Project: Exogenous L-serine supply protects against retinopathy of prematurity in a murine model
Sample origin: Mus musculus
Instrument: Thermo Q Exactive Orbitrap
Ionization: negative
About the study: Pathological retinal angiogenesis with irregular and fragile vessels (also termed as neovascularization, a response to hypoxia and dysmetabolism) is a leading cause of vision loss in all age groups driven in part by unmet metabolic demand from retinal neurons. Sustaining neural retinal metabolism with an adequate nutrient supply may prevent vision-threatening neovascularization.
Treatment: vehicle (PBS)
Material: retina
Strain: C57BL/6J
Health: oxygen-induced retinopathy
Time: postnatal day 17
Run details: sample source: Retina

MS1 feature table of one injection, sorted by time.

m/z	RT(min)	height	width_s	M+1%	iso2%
293.9960	13.82	1.2e4	37	-	-
241.0582	13.85	7.6e4	19	7	-
304.0597	13.85	5.1e4	9	-	-
442.0158	13.85	4.4e4	19	15	-
265.1467	13.85	3.1e4	5	-	-
266.0870	13.87	5.7e4	9	10	-
191.0673	13.87	4.2e4	10	-	-
237.0062	13.87	1.2e4	9	-	-
190.0721	13.87	1.2e4	38	-	-
117.0179	13.89	3.9e4	10	-	-
134.0458	13.93	1.9e4	9	-	-
87.0075	13.95	6.0e4	6	-	-
358.0534	13.95	1.5e4	6	-	-
239.0216	13.95	1.3e4	18	-	-
422.0861	14.02	3.5e4	9	18	-
404.1297	14.02	3.2e4	16	20	-
87.0075	14.04	5.1e4	31	-	-
190.9715	14.04	3.4e4	20	-	-
260.1240	14.04	2.5e4	11	-	-
130.0495	14.06	1.3e4	15	-	-
140.0103	14.08	5.0e4	32	-	-
134.0457	14.08	3.0e4	15	-	-
328.0450	14.15	9.1e4	9	16	-
118.9168	14.15	5.1e4	55	-	-
94.9623	14.15	2.0e4	51	-	-
203.0183	14.15	1.4e4	9	-	-
254.9121	14.17	1.6e4	55	-	-
216.9271	14.19	1.3e4	101	-	-
234.9124	14.22	8.2e4	109	-	-
274.1398	14.24	2.4e4	9	-	-
320.9769	14.24	2.2e4	8	-	-
134.0458	14.24	2.2e4	23	-	-
143.9142	14.26	5.8e4	87	-	-
116.9495	14.26	2.2e4	16	13	-
94.9957	14.26	2.2e4	16	-	-
85.9983	14.26	1.5e4	58	-	-
194.9530	14.26	1.4e4	18	-	-
116.9040	14.28	2.4e4	29	-	-
194.8546	14.28	1.3e4	23	-	-
432.1247	14.31	6.9e4	8	19	-
